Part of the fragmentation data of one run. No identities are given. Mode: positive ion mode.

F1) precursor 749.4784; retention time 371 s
[87.045] 2
[89.060] 11
[121.066] 1
[133.087] 11
[134.091] 1
[177.113] 5
[199.128] 1
[221.140] 2
[227.202] 100
[228.206] 17
[229.207] 2
[243.154] 2
[247.208] 2
[265.166] 2
[291.232] 2
[551.307] 2
[729.499] 6
[730.503] 3
[746.526] 39
[746.972] 6
[747.530] 20
[747.976] 3

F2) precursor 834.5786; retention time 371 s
[87.045] 1
[89.061] 6
[133.087] 8
[177.114] 4
[221.140] 1
[227.202] 100
[228.206] 14
[229.207] 1
[271.229] 1
[773.525] 2
[817.553] 6
[818.555] 3
[832.546] 2
[833.051] 2
[834.578] 86

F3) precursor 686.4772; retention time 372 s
[89.060] 6
[133.087] 8
[177.114] 4
[221.140] 2
[227.202] 100
[228.206] 15
[229.208] 1
[271.229] 1
[359.280] 2
[686.477] 5

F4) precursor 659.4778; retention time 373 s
[89.061] 5
[133.087] 7
[177.113] 2
[227.202] 100
[228.206] 15
[229.209] 1
[641.447] 9
[642.451] 3
[659.478] 14

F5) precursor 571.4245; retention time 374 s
[89.060] 4
[133.087] 4
[177.113] 3
[221.139] 1
[227.202] 100
[228.205] 15
[229.208] 2
[359.280] 1
[553.396] 19
[554.399] 6
[555.402] 1
[571.425] 13

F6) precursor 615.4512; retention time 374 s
[89.061] 5
[133.087] 5
[177.114] 2
[227.202] 100
[228.206] 15
[229.208] 1
[597.422] 11
[598.425] 4
[615.452] 12

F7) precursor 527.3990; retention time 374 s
[89.060] 3
[133.087] 4
[177.115] 2
[227.202] 100
[228.205] 16
[229.208] 2
[509.369] 14
[510.373] 4
[511.377] 1
[527.399] 4

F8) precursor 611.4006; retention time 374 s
[89.061] 4
[133.087] 4
[177.114] 2
[227.202] 100
[228.206] 11
[597.423] 10
[598.423] 1

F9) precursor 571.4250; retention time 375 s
[89.061] 4
[133.087] 4
[177.113] 2
[227.202] 100
[228.206] 16
[229.208] 1
[359.280] 1
[553.396] 18
[554.398] 6
[555.401] 1
[571.425] 11

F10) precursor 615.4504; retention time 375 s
[89.061] 5
[133.087] 5
[177.113] 2
[227.202] 100
[228.205] 15
[229.208] 2
[597.422] 11
[598.424] 4
[615.452] 12

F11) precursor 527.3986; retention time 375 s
[89.060] 3
[133.088] 3
[177.113] 2
[227.202] 100
[228.206] 16
[229.208] 2
[509.369] 14
[510.372] 4
[527.400] 5

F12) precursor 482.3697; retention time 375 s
[89.060] 1
[133.087] 3
[227.202] 100
[228.206] 19
[229.209] 2
[465.343] 11
[466.346] 3
[482.370] 7

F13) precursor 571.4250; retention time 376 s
[89.061] 3
[133.087] 4
[177.113] 2
[227.202] 100
[228.205] 16
[229.208] 1
[359.280] 1
[553.396] 19
[554.399] 6
[555.400] 1
[571.424] 11

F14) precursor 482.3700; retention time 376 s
[89.060] 1
[133.087] 2
[177.115] 1
[227.202] 100
[228.205] 17
[229.209] 1
[465.344] 13
[466.346] 3
[482.371] 7

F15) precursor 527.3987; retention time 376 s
[89.061] 3
[133.087] 3
[177.114] 2
[227.202] 100
[228.206] 15
[229.208] 2
[509.370] 14
[510.373] 5
[527.400] 5

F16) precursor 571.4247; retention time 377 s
[89.061] 4
[133.087] 4
[177.114] 2
[227.202] 100
[228.206] 15
[229.209] 1
[553.396] 16
[554.398] 5
[571.425] 10

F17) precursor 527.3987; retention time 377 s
[89.061] 3
[133.087] 3
[177.114] 2
[227.202] 100
[228.206] 15
[229.209] 2
[509.370] 15
[510.373] 4
[527.399] 5

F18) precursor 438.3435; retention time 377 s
[89.061] 1
[133.086] 2
[227.202] 100
[228.205] 16
[229.207] 1
[421.318] 12
[422.320] 2
[438.345] 3

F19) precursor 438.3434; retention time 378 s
[89.060] 1
[227.202] 100
[228.206] 16
[229.209] 1
[421.316] 12
[422.318] 2
[438.343] 3

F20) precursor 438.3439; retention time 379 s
[133.086] 2
[227.202] 100
[228.206] 19
[229.208] 1
[421.317] 16
[422.316] 2
[438.345] 4

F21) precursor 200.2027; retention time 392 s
[79.056] 4
[81.071] 7
[84.069] 4
[84.082] 16
[98.099] 3
[119.058] 4
[120.850] 4
[157.091] 3
[171.011] 3
[182.190] 7
[183.877] 3
[200.201] 100

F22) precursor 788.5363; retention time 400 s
[87.045] 26
[89.062] 8
[133.087] 9
[145.102] 7
[177.113] 5
[227.202] 100
[228.206] 15
[255.236] 7
[309.259] 7
[369.283] 10
[429.294] 4
[489.324] 6
[549.347] 4
[609.363] 7
[669.383] 5
[670.383] 4
[729.414] 9
[730.420] 5
[784.418] 6
[785.497] 5
[786.493] 6
[788.533] 68

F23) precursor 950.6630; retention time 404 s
[87.045] 1
[89.061] 6
[133.087] 8
[177.112] 4
[255.234] 100
[256.237] 20
[257.241] 2
[299.257] 2
[309.193] 1
[387.312] 2
[933.638] 4
[934.631] 2
[947.639] 1
[950.662] 98

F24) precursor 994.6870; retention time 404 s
[87.046] 2
[89.061] 4
[115.075] 1
[131.074] 1
[133.088] 10
[134.088] 1
[177.113] 4
[221.140] 1
[255.233] 100
[256.236] 17
[257.240] 1
[299.258] 1
[635.352] 1
[695.380] 1
[755.399] 2
[977.654] 2
[990.544] 1
[991.529] 2
[991.646] 1
[992.542] 1
[994.688] 48

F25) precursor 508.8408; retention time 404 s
[85.101] 1
[89.061] 9
[133.087] 8
[166.091] 1
[177.114] 5
[210.121] 2
[211.207] 6
[221.139] 2
[227.202] 15
[228.207] 2
[232.134] 2
[255.233] 100
[256.236] 23
[257.239] 2
[377.214] 1
[447.273] 1
[498.354] 1
[500.328] 3
[500.832] 2
[501.326] 2
[507.292] 4
[508.842] 4

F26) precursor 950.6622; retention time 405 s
[87.045] 1
[89.060] 7
[131.071] 1
[133.087] 10
[177.113] 5
[221.139] 1
[255.233] 100
[256.236] 16
[257.240] 2
[299.260] 2
[933.635] 1
[950.661] 39

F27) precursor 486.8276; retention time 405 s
[81.072] 1
[89.062] 8
[95.086] 2
[97.102] 1
[123.119] 2
[133.086] 11
[144.079] 1
[177.114] 5
[188.104] 3
[210.120] 1
[211.209] 5
[221.138] 2
[232.133] 1
[233.224] 1
[255.233] 100
[256.236] 17
[257.241] 3
[353.265] 2
[475.841] 2
[478.314] 4
[478.824] 1
[485.306] 4

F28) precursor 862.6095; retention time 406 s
[89.061] 5
[133.087] 8
[177.114] 3
[221.140] 1
[255.234] 100
[256.237] 18
[257.241] 2
[299.259] 2
[845.583] 3
[846.590] 1
[862.610] 50

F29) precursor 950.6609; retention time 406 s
[87.045] 2
[89.060] 7
[133.087] 10
[177.114] 4
[221.137] 1
[255.233] 100
[256.237] 18
[257.239] 2
[299.259] 2
[933.635] 2
[950.662] 50

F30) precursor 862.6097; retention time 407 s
[89.061] 6
[133.087] 9
[177.114] 3
[255.234] 99
[256.237] 17
[257.240] 2
[299.261] 1
[845.583] 6
[846.584] 2
[862.610] 100

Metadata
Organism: Homo sapiens
Instrument: maXis
Study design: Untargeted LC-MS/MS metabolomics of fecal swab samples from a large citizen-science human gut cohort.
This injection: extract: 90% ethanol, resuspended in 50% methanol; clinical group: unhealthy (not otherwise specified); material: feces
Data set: AmericanGut3K dataset
